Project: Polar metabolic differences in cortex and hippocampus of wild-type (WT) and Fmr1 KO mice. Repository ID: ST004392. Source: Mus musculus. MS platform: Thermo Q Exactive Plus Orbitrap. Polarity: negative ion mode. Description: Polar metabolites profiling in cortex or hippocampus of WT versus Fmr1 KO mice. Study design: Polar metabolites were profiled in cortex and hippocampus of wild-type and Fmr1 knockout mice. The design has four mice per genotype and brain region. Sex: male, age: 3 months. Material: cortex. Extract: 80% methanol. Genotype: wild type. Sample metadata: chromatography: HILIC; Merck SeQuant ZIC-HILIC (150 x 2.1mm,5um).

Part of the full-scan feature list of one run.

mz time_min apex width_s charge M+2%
76.969 0.16 5.6e5 20 - -
107.035 0.23 7.5e5 9 1 -
132.056 0.23 4.4e5 4 - -
89.023 0.33 1.5e6 10 - -
112.050 0.33 9.5e5 29 - -
107.035 0.33 6.2e5 7 - -
107.035 0.43 4.0e5 6 - -
132.056 0.47 5.3e5 6 - -
107.035 0.50 8.0e5 12 1 -
109.039 0.50 4.8e5 20 1 -
106.040 0.52 2.3e6 15 1 2
83.024 0.52 5.3e5 20 - -
145.051 0.52 3.4e5 19 - -
89.023 0.62 1.4e6 18 - -
76.969 0.64 5.4e5 26 - -
132.056 0.64 4.4e5 12 - -
94.979 0.79 1.3e6 58 - -
106.040 0.81 2.2e6 4 - -
132.056 0.81 4.6e5 6 - -
112.050 0.91 8.9e5 81 - -
102.055 0.91 6.6e5 47 - -
89.023 0.94 1.6e6 7 - -
76.969 0.94 4.9e5 9 - -
106.040 0.96 2.1e6 9 - -
106.040 1.08 1.8e6 6 - -
107.035 1.08 6.3e5 4 - -
132.056 1.18 4.2e5 9 - -
109.039 1.18 3.8e5 12 - -
106.040 1.33 2.9e6 12 - -
132.056 1.33 6.6e5 6 - -
91.029 1.33 3.2e5 19 - -
89.023 1.35 1.4e6 30 - -
102.055 1.35 5.2e5 10 - -
822.542 1.40 4.5e5 17 1 17
834.531 1.42 4.3e6 10 1 18
885.551 1.42 2.1e6 16 1 15
416.761 1.42 1.5e6 10 2 -
806.547 1.42 8.5e5 16 1 16
857.520 1.42 6.3e5 12 1 13
788.548 1.42 6.0e5 14 1 -
473.283 1.42 5.2e5 8 1 5
883.536 1.42 4.4e5 10 1 -
888.625 1.42 4.3e5 17 1 -
786.531 1.42 3.5e5 12 1 -
810.531 1.42 3.1e5 10 1 -
790.540 1.45 7.3e5 14 1 23
766.541 1.45 6.4e5 16 - -
102.055 1.45 4.9e5 9 - -
746.514 1.45 4.8e5 13 1 -
762.508 1.45 3.8e5 12 1 -
393.769 1.45 3.7e5 12 2 -
774.545 1.47 3.4e5 16 1 -
107.035 1.49 1.1e6 17 - -
145.051 1.49 3.5e5 9 - -
767.545 1.49 3.1e5 14 1 -
734.914 1.52 7.7e5 12 2 -
820.572 1.52 7.2e5 27 1 -
109.039 1.52 4.9e5 22 - -
83.024 1.52 4.8e5 10 - -
770.925 1.52 3.5e5 10 2 -
771.932 1.54 2.3e6 13 2 -
938.485 1.54 8.9e5 11 2 -
794.556 1.54 6.1e5 26 1 10
283.264 1.57 7.3e6 25 1 2
482.255 1.59 5.0e5 21 - -
325.184 1.60 1.2e6 28 1 5
101.944 1.61 3.8e6 11 - -
102.000 1.61 3.4e6 11 - -
311.169 1.61 1.6e6 22 1 5
265.148 1.61 1.3e6 14 - -
930.486 1.61 4.0e5 13 2 -
255.233 1.62 1.5e7 22 1 -
917.481 1.64 7.3e7 11 2 -
916.474 1.64 6.1e6 11 2 -
931.496 1.64 5.3e6 11 2 -
611.317 1.64 1.6e6 10 3 -
903.465 1.64 1.2e6 11 2 -
102.111 1.64 8.0e5 10 - -
297.153 1.64 7.3e5 17 1 5
339.200 1.64 6.5e5 28 1 5
736.357 1.64 4.6e5 13 3 -
299.259 1.64 4.2e5 16 - -
102.056 1.66 1.8e6 10 - -
102.054 1.66 4.6e5 9 - -
599.321 1.67 1.8e6 23 1 6
925.476 1.69 4.3e5 7 2 -
597.305 1.69 4.0e5 21 1 -
619.289 1.71 1.5e6 22 1 -
101.942 1.71 1.2e6 13 - -
101.998 1.71 1.1e6 13 - -
568.269 1.71 4.0e5 23 - -
199.170 1.73 4.4e6 14 1 -
211.134 1.76 7.3e5 14 1 -
571.290 1.76 6.9e5 24 1 7
185.154 1.76 6.2e5 13 1 -
731.697 1.81 9.8e5 12 3 -
171.138 1.81 9.3e5 12 1 -
76.969 1.81 4.1e5 26 - -
253.145 1.81 4.0e5 10 1 -
157.122 1.83 1.2e7 10 1 -
722.353 1.83 3.3e6 13 3 -
106.040 1.83 3.2e6 7 1 -
107.035 1.83 1.2e6 7 - -
132.056 1.83 7.3e5 7 - -
83.024 1.83 7.2e5 7 - -
109.040 1.83 6.6e5 7 - -
145.051 1.83 4.4e5 7 - -
91.029 1.83 3.6e5 9 - -
556.326 1.85 3.6e5 22 1 -
89.023 1.90 1.4e6 19 - -
143.107 1.93 1.5e6 7 1 -
163.076 1.98 1.7e6 9 1 -
242.176 1.98 3.1e5 8 1 -
78.743 2.00 3.7e5 10 - -
708.350 2.02 6.3e7 7 3 -
707.678 2.02 4.8e6 6 3 -
624.789 2.02 2.4e6 4 2 -
78.781 2.02 2.1e6 4 - -
631.797 2.02 8.8e5 5 2 -
717.021 2.02 6.4e5 6 3 -
129.091 2.02 6.1e5 9 - -
78.780 2.02 5.9e5 6 - -
833.388 2.02 5.2e5 7 3 -
708.619 2.02 4.3e5 7 - -
625.040 2.03 3.0e6 4 2 -
632.048 2.03 1.0e6 5 2 -
699.006 2.03 9.6e5 4 3 -
290.088 2.03 4.5e5 6 1 -
717.693 2.05 8.6e6 6 3 -
614.537 2.05 6.5e6 4 2 -
78.744 2.05 3.6e6 6 1 -
78.707 2.05 2.9e6 6 - -
819.386 2.05 1.4e6 6 3 -
285.126 2.05 8.0e5 6 1 -
78.706 2.05 7.7e5 7 - -
713.682 2.05 5.8e5 6 3 -
165.055 2.05 4.8e5 7 - -
79.782 2.05 4.7e5 6 - -
614.034 2.05 4.2e5 3 - -
727.036 2.05 4.1e5 6 3 -
581.184 2.05 3.4e5 7 1 9
549.848 2.05 3.3e5 5 - -
604.035 2.05 7.5e6 4 2 -
603.785 2.05 6.4e6 4 2 -
614.287 2.05 4.9e6 4 2 -
621.545 2.05 2.0e6 4 2 -
621.294 2.05 1.7e6 4 2 -
611.043 2.05 1.5e6 4 2 -
610.792 2.05 1.2e6 4 2 -
237.124 2.05 1.1e6 6 1 -
603.532 2.05 4.8e5 4 - -
603.281 2.05 4.0e5 4 - -
549.648 2.05 3.4e5 5 - -
613.783 2.05 3.1e5 4 - -
805.382 2.07 1.8e6 6 3 -
115.075 2.07 7.9e5 7 - -
815.060 2.07 5.0e5 6 - -
828.729 2.07 4.6e5 6 3 -
815.395 2.07 3.4e5 6 - -
116.906 2.14 3.7e5 20 - -
118.903 2.17 4.0e5 22 - -
89.023 2.19 1.3e6 28 - -
166.053 2.19 7.7e5 35 - -
94.979 2.26 9.9e5 17 - -
76.969 2.34 3.8e5 19 - -
112.050 2.36 6.2e5 20 1 -
94.979 2.43 9.5e5 10 - -
107.035 2.48 6.5e5 15 1 -
106.040 2.51 1.7e6 9 - -
83.024 2.51 4.0e5 12 - -
109.039 2.51 3.6e5 17 - -
106.040 2.60 1.6e6 6 - -
102.055 2.65 6.1e5 90 - -
76.969 2.68 3.7e5 10 - -
121.040 2.75 3.5e5 10 - -
94.979 2.82 9.8e5 16 - -
76.969 2.85 3.6e5 7 - -
125.034 2.85 3.5e5 7 - -
106.040 2.87 1.4e6 13 - -
112.050 2.94 6.0e5 7 - -
125.034 2.97 4.2e5 9 - -
121.028 2.97 3.7e5 29 1 -
604.035 2.99 3.1e5 9 2 -
121.040 3.01 1.8e6 22 1 -
76.969 3.01 3.5e5 7 - -
106.040 3.04 1.1e6 10 - -
107.035 3.04 3.3e5 6 - -
94.979 3.06 1.0e6 14 - -
83.024 3.18 3.4e5 14 - -
132.056 3.18 3.1e5 9 1 -
106.040 3.21 1.3e6 13 - -
107.035 3.23 6.2e5 32 1 -
166.053 3.28 8.4e5 51 - -
76.969 3.28 3.8e5 12 - -
94.979 3.30 1.0e6 20 - -
121.040 3.35 4.3e5 7 - -
112.050 3.37 7.0e5 23 1 12
76.969 3.42 3.8e5 9 - -
102.055 3.47 5.4e5 9 - -
106.040 3.57 1.8e6 17 1 -
94.979 3.57 9.9e5 17 - -
76.969 3.57 3.9e5 6 - -
121.040 3.59 3.1e5 26 - -
76.969 3.66 4.0e5 6 - -
112.050 3.69 7.0e5 23 - -
102.055 3.69 5.1e5 25 - -
83.024 3.71 3.8e5 10 - -
109.039 3.71 3.7e5 12 - -
166.053 3.76 7.7e5 14 - -
76.969 3.83 3.9e5 6 - -
111.019 3.95 6.1e5 39 - -
107.035 4.05 1.1e6 27 1 -
540.176 4.05 8.8e5 23 - -
106.040 4.07 2.0e6 26 - -
135.043 4.07 5.9e5 27 1 -
288.072 4.07 5.8e5 33 1 -
102.055 4.07 4.9e5 7 - -
192.033 4.07 3.3e5 30 - -
541.173 4.08 3.8e6 23 1 -
134.046 4.10 3.0e7 29 1 -
533.187 4.10 1.8e6 23 1 -
266.090 4.10 6.8e5 26 - -
166.053 4.19 7.3e5 27 - -
89.023 4.24 1.4e6 101 - -
219.106 4.24 7.0e5 42 - -
76.969 4.24 3.7e5 6 - -
88.039 4.24 3.3e5 19 - -
94.979 4.31 1.0e6 30 - -
218.103 4.36 6.6e6 45 - -
87.007 4.36 7.7e5 13 1 -
132.056 4.41 4.4e5 6 - -
145.051 4.41 3.4e5 6 - -
166.053 4.48 8.5e5 52 - -
111.019 4.53 9.6e5 7 - -
83.024 4.55 3.4e5 6 - -
157.122 4.60 9.2e5 17 - -
76.969 4.60 4.3e5 13 - -
89.023 4.63 1.5e6 26 - -
112.050 4.67 1.1e6 38 1 -
102.055 4.67 6.3e5 40 - -
145.051 4.67 3.9e5 6 - -
83.024 4.67 3.9e5 4 - -
166.017 4.79 7.1e6 23 1 5
410.088 4.80 3.6e5 17 1 3
408.141 4.80 3.4e5 16 1 3
164.071 4.82 2.5e6 19 1 -
102.055 4.84 8.6e5 6 1 -
76.969 4.84 4.1e5 6 - -
495.118 4.84 3.3e5 19 1 4
279.039 4.85 4.4e5 23 - -
111.019 4.87 5.2e6 26 1 -
181.050 4.87 2.0e6 22 1 -
243.062 4.87 1.5e6 21 1 -
425.121 4.87 4.2e5 16 1 -
487.132 4.87 3.9e5 19 1 5
306.058 4.87 3.1e5 29 - -
265.044 4.87 3.1e5 25 - -
196.028 4.89 3.2e5 23 1 -
106.040 4.91 2.1e6 14 1 -
107.035 4.91 7.2e5 14 - -
102.055 4.91 5.1e5 4 - -
132.056 4.91 4.5e5 14 - -
109.040 4.91 3.9e5 17 - -
145.051 4.91 3.4e5 7 - -
89.023 4.94 8.4e6 7 - -
83.024 4.94 3.7e5 12 - -
178.017 4.99 7.6e6 23 1 4
112.050 4.99 7.1e5 4 - -
135.030 5.01 1.9e6 7 - -
341.080 5.01 4.8e5 16 1 3
89.023 5.03 3.0e7 7 - -
102.055 5.03 6.2e5 7 - -
157.122 5.06 9.3e5 50 - -
76.969 5.13 5.0e5 9 - -
89.023 5.15 4.6e7 4 - -
135.030 5.15 4.5e6 6 - -
94.979 5.15 1.3e6 49 - -
112.050 5.15 7.6e5 13 - -
160.061 5.15 4.5e5 29 1 -
83.024 5.15 3.3e5 7 - -
92.024 5.20 3.2e5 23 - -
89.023 5.23 7.3e7 7 - -
189.057 5.23 7.8e5 19 1 -
157.012 5.23 5.0e5 23 - -
293.052 5.23 3.5e5 16 1 -
93.033 5.25 1.4e6 230 - -
76.969 5.25 4.8e5 6 - -
130.086 5.30 2.6e6 11 - -
94.979 5.30 1.2e6 7 - -
166.053 5.30 8.2e5 17 - -
102.055 5.30 7.0e5 17 - -
106.040 5.35 1.0e6 6 - -
87.007 5.35 4.1e5 26 - -
89.023 5.37 9.6e7 7 1 1
187.041 5.37 2.5e7 21 1 1
186.045 5.37 6.2e6 21 1 29
270.976 5.37 9.1e5 23 - -
288.986 5.39 4.7e5 23 - -
221.012 5.39 3.6e5 17 - -
94.979 5.44 1.4e6 6 - -
166.053 5.44 8.6e5 95 - -
89.023 5.49 7.7e7 7 - -
106.040 5.51 1.9e6 10 1 -
107.035 5.51 7.4e5 10 - -
132.056 5.51 4.8e5 10 1 -
109.039 5.51 4.4e5 10 - -
83.024 5.51 3.8e5 10 - -
145.051 5.51 3.2e5 9 - -
76.969 5.54 5.4e5 13 - -
89.023 5.56 4.2e7 6 - -
102.055 5.56 6.2e5 9 - -
89.023 5.66 2.3e7 7 1 1
112.050 5.66 8.2e5 6 - -
217.083 5.68 7.1e5 29 - -
102.055 5.68 7.0e5 10 - -
169.017 5.73 8.4e5 20 - -
237.091 5.73 3.3e5 24 - -
89.023 5.75 1.3e7 13 - -
135.030 5.75 3.7e6 9 - -
112.050 5.75 6.8e5 6 - -
267.074 5.76 1.3e7 23 1 1
557.137 5.78 4.1e5 20 - -
289.056 5.80 3.7e5 29 - -
330.069 5.80 3.4e5 16 1 -
535.155 5.80 5.6e5 17 - -
128.034 5.82 3.5e6 26 - -
148.043 5.87 1.1e6 19 1 -
106.040 5.87 9.1e5 7 1 -
111.019 5.87 4.5e5 20 1 -
94.979 5.90 1.7e6 26 - -
155.009 5.90 3.6e5 20 1 -
203.082 5.97 1.6e6 19 1 -
187.072 5.99 2.7e6 25 1 -
199.072 6.02 4.9e5 22 - -
89.023 6.04 9.7e6 7 - -
112.050 6.04 7.4e5 12 - -
102.055 6.04 6.7e5 22 - -
146.045 6.11 1.4e6 22 1 -
107.035 6.19 3.5e5 9 - -
102.055 6.23 6.9e5 9 - -
106.980 6.23 3.8e5 10 - -
189.040 6.26 1.2e6 22 - -
242.078 6.26 1.2e6 19 - -
89.023 6.28 7.9e6 7 - -
185.021 6.28 3.2e6 30 - -
79.956 6.28 4.4e5 17 - -
124.990 6.31 2.0e7 22 1 5
106.980 6.31 4.0e5 10 - -
94.979 6.33 3.0e6 32 - -
317.019 6.33 3.5e5 19 - -
163.060 6.35 3.3e5 20 - -
107.035 6.40 3.6e5 15 - -
112.050 6.43 7.2e5 7 - -
243.062 6.50 1.0e6 16 1 2
106.040 6.52 9.7e5 15 1 -
102.055 6.52 7.6e5 38 - -
116.071 6.60 1.5e6 19 - -
173.056 6.60 4.8e5 19 1 -
114.055 6.62 3.1e5 10 - -
151.025 6.65 5.3e6 19 1 -
152.995 6.69 5.2e5 17 - -
89.023 6.77 7.3e6 14 - -
112.050 6.77 6.9e5 9 - -
107.035 6.77 4.4e5 6 - -
282.085 6.81 1.6e6 19 - -
114.055 6.86 1.1e6 19 - -
116.071 6.86 3.6e5 6 - -
129.018 6.91 1.2e6 97 - -
172.957 6.91 9.1e5 65 - -
154.946 6.91 4.8e5 65 - -
142.998 6.96 5.1e5 6 - -
202.048 6.96 4.1e5 17 1 -
383.124 6.98 3.2e5 12 1 3
180.066 7.01 3.9e6 17 1 -
93.033 7.01 1.4e6 140 - -
212.023 7.03 3.1e5 16 - -
89.023 7.05 6.2e6 14 - -
94.979 7.05 2.6e6 6 - -
112.050 7.05 6.3e5 6 - -
114.055 7.05 4.3e5 7 - -
151.060 7.05 4.2e5 20 - -
76.969 7.13 9.8e5 110 - -
102.055 7.20 7.4e5 20 - -
112.050 7.20 6.8e5 10 - -
101.023 7.20 5.0e5 23 1 -
383.114 7.20 3.8e5 14 1 6
173.092 7.22 6.0e5 16 1 -
136.032 7.22 3.1e5 9 - -
89.023 7.27 6.4e6 14 - -
135.029 7.34 9.7e6 19 1 1
327.057 7.34 3.1e5 17 - -
111.019 7.39 5.9e5 19 1 -
572.081 7.41 2.0e6 22 1 4
287.052 7.41 7.1e5 17 1 2
121.028 7.44 3.1e5 9 - -
106.040 7.46 1.4e6 6 - -
107.035 7.46 5.9e5 6 - -
132.056 7.46 3.3e5 6 - -
245.043 7.49 6.5e6 15 1 1
96.968 7.51 8.3e5 12 - -
